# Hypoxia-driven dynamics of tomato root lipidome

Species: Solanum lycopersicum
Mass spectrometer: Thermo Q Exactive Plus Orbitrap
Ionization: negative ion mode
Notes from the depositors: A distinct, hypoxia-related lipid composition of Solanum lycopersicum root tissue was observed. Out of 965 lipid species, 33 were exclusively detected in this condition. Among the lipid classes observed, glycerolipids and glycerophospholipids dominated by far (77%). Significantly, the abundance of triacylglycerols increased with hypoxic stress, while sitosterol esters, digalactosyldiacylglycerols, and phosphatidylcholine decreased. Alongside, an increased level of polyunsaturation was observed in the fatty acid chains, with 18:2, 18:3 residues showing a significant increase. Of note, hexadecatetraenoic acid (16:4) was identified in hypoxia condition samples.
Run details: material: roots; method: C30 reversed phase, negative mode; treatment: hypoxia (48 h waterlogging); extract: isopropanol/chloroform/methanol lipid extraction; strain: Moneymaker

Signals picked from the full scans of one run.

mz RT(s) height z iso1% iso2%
228.9054 1690 1.7e5 - - -
112.9804 1694 2.0e5 - - -
121.0281 1697 3.0e5 - - -
196.8783 1700 1.3e5 - - -
112.9976 1700 8.1e4 - - -
997.8076 1702 2.0e5 1 56 21
145.0495 1703 4.7e5 - - -
985.8071 1705 2.5e5 1 60 -
113.0244 1705 8.3e4 - - -
190.8795 1705 6.3e4 - - -
753.7128 1708 1.0e5 - - -
112.9802 1710 2.9e5 - - -
280.8983 1710 2.6e5 - - -
211.8457 1712 5.7e4 - - -
193.8787 1713 8.1e4 - - -
194.8775 1713 8.0e4 - - -
272.0195 1713 7.2e4 - - -
234.9235 1713 6.6e4 - - -
198.8803 1713 6.1e4 - - -
138.0184 1715 4.0e5 - - -
294.9503 1715 2.0e5 - - -
293.0492 1716 1.0e5 - - -
112.9974 1716 7.7e4 - - -
129.9745 1718 1.1e5 - - -
112.9458 1720 2.1e5 - - -
248.8348 1720 5.4e4 - - -
396.8909 1725 5.4e4 - - -
286.0270 1731 9.3e4 - - -
112.9976 1731 8.5e4 - - -
162.8873 1731 5.2e4 - - -
112.9805 1733 2.3e5 - - -
248.9467 1733 1.1e5 - - -
138.0185 1734 4.1e5 - - -
286.8654 1734 2.3e5 - - -
250.9646 1734 1.3e5 - - -
258.8756 1736 1.4e5 - - -
320.0599 1739 1.1e5 - - -
520.9100 1739 8.1e4 - - -
285.0316 1739 7.3e4 - - -
146.9648 1741 1.7e5 - - -
255.8760 1741 8.8e4 - - -
127.0364 1741 7.4e4 - - -
248.8310 1741 6.7e4 - - -
243.9529 1741 5.2e4 - - -
477.1613 1741 5.1e4 - - -
284.8671 1742 3.7e5 - - -
260.8777 1742 5.5e4 - - -
151.0390 1744 7.3e4 - - -
164.8881 1744 7.1e4 - - -
248.9736 1746 1.0e5 - - -
248.9722 1746 8.5e4 - - -
264.9344 1747 2.5e5 - - -
170.9433 1747 1.9e5 - - -
249.0870 1747 7.1e4 - - -
342.0531 1747 5.3e4 - - -
289.8663 1749 2.4e5 - - -
144.0266 1749 1.6e5 - - -
257.8190 1749 1.4e5 - - -
255.8221 1749 1.3e5 - - -
314.0972 1749 1.1e5 - - -
256.8749 1749 9.5e4 - - -
172.9404 1749 5.6e4 - - -
254.8753 1749 5.4e4 - - -
519.1723 1750 5.3e4 - - -
112.9810 1754 2.3e5 - - -
248.9496 1754 7.2e4 - - -
113.0229 1760 3.1e5 - - -
252.8770 1760 7.5e4 - - -
287.8662 1762 4.2e5 - - -
481.1619 1762 1.2e5 - - -
112.9977 1763 9.1e4 - - -
288.8649 1770 4.2e5 - - -
313.2386 1770 1.8e5 - - -
216.8480 1770 1.1e5 - - -
257.8764 1770 6.1e4 - - -
187.1332 1770 5.5e4 - - -
211.8457 1771 9.4e4 - - -
355.0737 1771 7.6e4 - - -
176.9124 1776 1.2e5 - - -
112.9802 1778 2.3e5 - - -
479.1612 1780 8.5e4 - - -
225.0612 1783 1.5e5 - - -
112.9975 1783 7.1e4 - - -
206.8502 1784 4.9e5 - - -
208.8482 1784 4.0e5 - - -
214.8459 1784 2.6e5 - - -
311.2230 1784 5.2e4 - - -
180.8587 1789 2.4e5 - - -
176.8582 1791 1.2e5 - - -
213.8466 1791 1.0e5 - - -
537.5254 1791 5.3e4 - - -
112.9446 1793 2.0e5 - - -
179.8594 1793 9.1e4 - - -
112.9976 1793 7.6e4 - - -
453.4315 1794 7.7e4 1 35 -
183.0654 1794 7.4e4 - - -
259.8157 1794 6.8e4 - - -
113.0241 1796 1.5e5 - - -
112.9802 1797 2.2e5 - - -
208.0610 1797 6.8e4 - - -
193.8542 1797 6.0e4 - - -
145.0495 1799 4.4e5 - - -
212.8453 1799 1.0e5 - - -
182.8606 1802 1.3e5 - - -
211.8502 1804 2.6e5 - - -
416.2275 1804 2.2e5 - - -
295.1817 1804 9.1e4 - - -
102.0182 1804 5.3e4 - - -
481.4627 1806 7.5e4 - - -
523.5095 1806 5.1e4 - - -
339.1998 1806 5.1e4 - - -
214.8510 1807 3.5e5 - - -
177.8591 1807 1.8e5 - - -
439.4157 1807 7.9e4 - - -
509.4937 1809 5.8e4 - - -
222.0438 1809 5.6e4 - - -
397.3687 1809 5.2e4 - - -
124.9901 1810 1.3e5 - - -
467.4470 1812 9.0e4 - - -
233.1656 1814 7.0e4 - - -
112.9452 1815 2.0e5 - - -
178.8582 1818 1.6e5 - - -
162.0186 1818 1.5e5 - - -
111.0074 1818 7.8e4 - - -
119.9457 1818 7.7e4 - - -
495.4784 1818 7.0e4 - - -
158.8920 1818 6.3e4 - - -
180.8550 1818 5.8e4 - - -
179.8560 1818 5.1e4 - - -
174.8601 1820 1.7e5 - - -
182.8560 1820 8.6e4 - - -
196.8539 1820 8.2e4 - - -
137.0344 1820 6.8e4 - - -
425.4001 1822 5.4e4 - - -
369.1937 1823 6.1e4 - - -
203.7985 1823 5.1e4 - - -
160.8409 1825 1.9e5 - - -
361.1869 1825 1.1e5 - - -
422.1854 1825 6.7e4 - - -
165.0183 1827 1.0e5 - - -
417.2298 1827 5.6e4 - - -
385.2659 1828 5.7e4 - - -
521.4364 1828 5.4e4 - - -
179.8396 1830 4.6e5 - - -
112.9802 1830 2.5e5 - - -
162.8381 1830 1.8e5 - - -
397.1631 1830 1.1e5 - - -
311.1688 1830 7.7e4 - - -
137.0232 1831 2.5e5 - - -
113.0230 1833 3.1e5 - - -
395.1661 1833 1.3e5 - - -
211.0971 1833 6.3e4 - - -
145.0495 1835 4.3e5 - - -
193.8149 1835 2.7e5 - - -
112.9977 1835 8.5e4 - - -
372.2269 1835 7.5e4 - - -
145.0396 1835 6.1e4 - - -
222.8108 1836 9.5e4 - - -
325.1845 1838 6.0e4 - - -
181.8367 1840 4.5e5 - - -
112.9456 1840 2.2e5 - - -
194.8531 1840 5.5e4 - - -
112.9803 1841 2.7e5 - - -
257.8567 1841 7.5e4 - - -
131.0602 1841 6.8e4 - - -
190.8551 1843 5.3e4 - - -
360.1933 1844 8.7e4 - - -
271.8319 1848 5.7e4 - - -
359.1898 1849 3.2e5 - - -
183.8337 1849 1.5e5 - - -
223.0456 1849 1.1e5 - - -
164.8351 1851 6.9e4 - - -
220.8138 1852 2.6e5 - - -
112.9907 1852 6.1e4 - - -
145.0495 1854 4.3e5 - - -
194.0816 1854 3.8e5 - - -
367.9066 1854 1.6e5 - - -
158.8921 1854 7.3e4 - - -
213.1128 1854 5.4e4 - - -
215.0920 1854 5.4e4 - - -
218.8168 1856 2.6e5 - - -
427.2853 1856 6.1e4 - - -
138.0185 1857 4.7e5 - - -
113.0229 1857 3.4e5 - - -
225.1129 1857 6.2e4 - - -
187.0604 1859 6.8e4 - - -
386.2085 1861 7.5e4 - - -
299.9191 1862 4.9e5 - - -
384.2627 1862 3.1e5 - - -
247.1186 1862 7.2e4 - - -
277.8212 1865 2.1e5 - - -
259.8537 1865 5.7e4 - - -
241.7577 1865 5.7e4 - - -
297.8692 1867 5.4e4 - - -
323.2229 1867 5.1e4 - - -
127.0388 1869 1.1e5 - - -
299.8662 1869 5.4e4 - - -
369.1938 1870 5.4e4 - - -
294.1794 1872 8.1e4 - - -
341.2401 1873 1.7e5 - - -
112.9977 1873 8.6e4 - - -
112.9447 1875 2.3e5 - - -
300.9196 1875 6.6e4 - - -
158.8920 1880 7.5e4 - - -
112.9803 1882 2.7e5 - - -
459.2908 1882 6.9e4 - - -
193.0345 1885 6.8e4 - - -
163.1116 1888 7.1e4 - - -
113.0228 1891 3.2e5 - - -
112.0027 1891 7.1e4 - - -
112.9975 1893 5.6e4 - - -
112.9450 1899 2.6e5 - - -
112.9804 1901 3.0e5 - - -
211.8458 1901 7.8e4 - - -
499.3642 1901 6.1e4 - - -
207.1385 1903 3.5e5 - - -
242.0821 1903 9.4e4 - - -
369.1938 1903 5.8e4 - - -
351.1967 1903 5.2e4 - - -
232.9864 1904 2.2e5 - - -
354.2158 1904 8.4e4 - - -
212.8452 1904 6.3e4 - - -
145.0495 1906 4.1e5 - - -
527.4666 1906 6.3e4 - - -
113.0242 1909 1.9e5 - - -
152.0342 1909 1.6e5 - - -
166.0500 1909 7.0e4 - - -
145.0495 1911 4.4e5 - - -
239.0671 1911 1.1e5 - - -
201.0762 1912 1.0e5 - - -
407.1688 1914 2.5e5 - - -
193.0863 1914 5.3e4 - - -
207.8362 1917 1.9e5 - - -
197.0812 1917 7.5e4 - - -
155.0339 1920 7.3e4 - - -
279.0722 1920 6.7e4 - - -
408.1723 1922 6.9e4 - - -
121.0282 1924 3.7e5 - - -
227.9815 1924 1.7e5 - - -
158.8919 1925 8.5e4 - - -
209.8332 1927 7.1e4 - - -
145.0859 1929 2.1e5 - - -
113.0230 1930 3.5e5 - - -
527.8737 1930 5.5e4 - - -
112.9909 1941 7.5e4 - - -
145.0495 1951 4.4e5 - - -
323.0473 1951 6.2e4 - - -
118.0285 1951 5.0e4 - - -
112.9457 1953 2.7e5 - - -
656.3383 1953 6.3e4 - - -
112.9805 1956 3.0e5 - - -
368.9616 1959 9.4e4 - - -
112.9808 1964 2.8e5 - - -
112.9977 1964 9.3e4 - - -
115.0022 1967 6.0e4 - - -
112.9447 1971 2.7e5 - - -
112.9976 1977 9.3e4 - - -
112.9804 1980 2.9e5 - - -
119.1064 1980 1.4e5 - - -
163.0027 1980 5.6e4 - - -
199.0605 1980 5.2e4 - - -
112.9807 1984 2.7e5 - - -
205.8391 1990 2.0e5 - - -
113.0229 1992 3.6e5 - - -
112.9446 1997 2.5e5 - - -
158.8921 1997 9.1e4 - - -
112.9975 1998 9.2e4 - - -
147.0652 1998 5.1e4 - - -
158.8921 2001 1.0e5 - - -
112.9800 2003 3.1e5 - - -
100.9322 2005 5.0e5 - - -
103.0386 2006 2.5e5 - - -
212.8452 2006 5.8e4 - - -
112.9976 2010 9.0e4 - - -
112.9804 2014 3.1e5 - - -
500.2015 2016 8.2e4 - - -
555.4979 2016 5.3e4 - - -
158.8920 2018 1.2e5 - - -
215.1284 2018 6.6e4 - - -
112.9718 2018 5.2e4 - - -
483.1955 2021 7.5e4 1 35 -
112.9448 2027 2.7e5 - - -
113.0229 2032 3.3e5 - - -
158.8921 2039 9.6e4 - - -
658.3358 2040 5.1e4 - - -
138.0184 2042 4.6e5 - - -
112.9976 2042 8.3e4 - - -
112.9802 2045 2.9e5 - - -
112.9456 2047 2.8e5 - - -
294.9504 2047 9.8e4 - - -
113.0227 2052 3.6e5 - - -
353.2123 2052 2.8e5 - - -
112.9976 2053 8.0e4 - - -
112.9442 2056 2.2e5 - - -
158.9900 2058 5.9e4 - - -
167.0704 2061 6.3e4 - - -
100.9322 2066 4.6e5 - - -
211.8457 2068 5.1e4 - - -
100.9447 2071 6.7e4 - - -
475.1794 2073 5.6e4 - - -
158.8920 2074 1.1e5 - - -
141.0545 2074 5.9e4 - - -
112.9918 2076 6.8e4 - - -
112.9802 2078 3.1e5 - - -
113.0230 2079 3.8e5 - - -
112.9978 2079 5.6e4 - - -
215.0093 2086 6.2e4 - - -
224.9989 2091 5.3e4 - - -
173.1174 2094 7.5e4 - - -
112.9803 2095 3.5e5 - - -
158.8920 2095 9.3e4 - - -
497.2522 2095 7.2e4 - - -
177.0396 2095 6.9e4 - - -
113.0241 2097 2.1e5 - - -
112.9974 2097 9.3e4 - - -
190.9997 2102 6.3e4 - - -
145.0495 2107 4.3e5 - - -
169.0497 2107 6.9e4 - - -
113.0229 2108 3.4e5 - - -
158.8920 2110 1.2e5 - - -
138.0185 2115 4.4e5 - - -
154.0135 2115 5.1e4 - - -
113.0228 2118 3.9e5 - - -
112.9805 2121 2.9e5 - - -
158.8920 2128 1.0e5 - - -
195.0849 2129 5.2e4 - - -
112.9800 2133 3.4e5 - - -
233.1027 2133 6.5e4 - - -
212.8452 2134 5.4e4 - - -
112.9972 2136 8.1e4 - - -
145.0495 2139 4.2e5 - - -
159.0288 2141 6.1e4 - - -
113.0232 2152 3.6e5 - - -
100.9322 2154 4.5e5 - - -
112.9974 2154 8.3e4 - - -
112.9883 2157 3.5e5 - - -
158.8920 2157 1.3e5 - - -
112.9448 2159 3.0e5 - - -
112.9809 2159 2.8e5 - - -
112.9804 2162 3.0e5 - - -
112.9977 2163 8.8e4 - - -
127.0024 2165 7.3e4 - - -
158.8921 2167 1.1e5 - - -
112.9799 2172 3.1e5 - - -
413.8965 2180 1.0e5 - - -
112.9894 2183 2.5e5 - - -
112.9918 2183 6.0e4 - - -
113.0240 2184 2.4e5 - - -
156.8938 2184 1.9e5 - - -
102.9553 2184 9.2e4 - - -
267.1603 2184 5.3e4 - - -
459.8864 2184 5.3e4 - - -
598.1913 2188 1.1e5 - - -
158.8920 2191 9.0e4 - - -
112.9976 2193 8.2e4 - - -
180.0658 2193 5.4e4 - - -
113.0230 2194 3.9e5 - - -
112.9803 2201 3.2e5 - - -
158.8921 2204 1.1e5 - - -
112.9974 2204 6.9e4 - - -
145.0495 2207 4.2e5 - - -
112.9457 2210 2.9e5 - - -
112.9807 2215 2.8e5 - - -
112.9974 2215 8.1e4 - - -
112.9447 2220 2.7e5 - - -
158.8920 2220 1.0e5 - - -
483.2115 2227 1.6e5 - - -
112.9458 2230 2.6e5 - - -
113.0228 2235 3.6e5 - - -
132.9222 2236 4.8e5 - - -
112.9803 2236 3.3e5 - - -
112.9976 2236 9.1e4 - - -
152.9948 2236 8.7e4 - - -
139.0057 2236 8.5e4 - - -
112.9723 2236 7.4e4 - - -
113.0240 2241 2.5e5 - - -
453.2260 2243 6.4e4 1 36 -
112.9806 2244 3.0e5 - - -
112.9803 2254 3.1e5 - - -
112.9976 2254 1.1e5 - - -
158.8920 2257 1.1e5 - - -
215.8681 2257 5.7e4 - - -
112.9972 2261 8.6e4 - - -
112.9449 2262 2.9e5 - - -
103.0386 2264 2.5e5 - - -
208.1419 2265 5.7e4 - - -
158.8921 2267 1.1e5 - - -
438.2093 2274 2.5e5 - - -
553.2050 2274 1.1e5 - - -
597.1888 2275 2.7e5 - - -
112.9804 2277 3.2e5 - - -
112.9875 2277 3.2e5 - - -
473.1825 2277 1.6e5 - - -
261.1344 2277 1.1e5 - - -
112.9975 2277 8.2e4 - - -
306.9193 2277 6.3e4 - - -
113.0230 2278 3.8e5 - - -
113.0241 2280 2.2e5 - - -
112.9907 2282 8.5e4 - - -
167.9739 2283 5.0e4 - - -
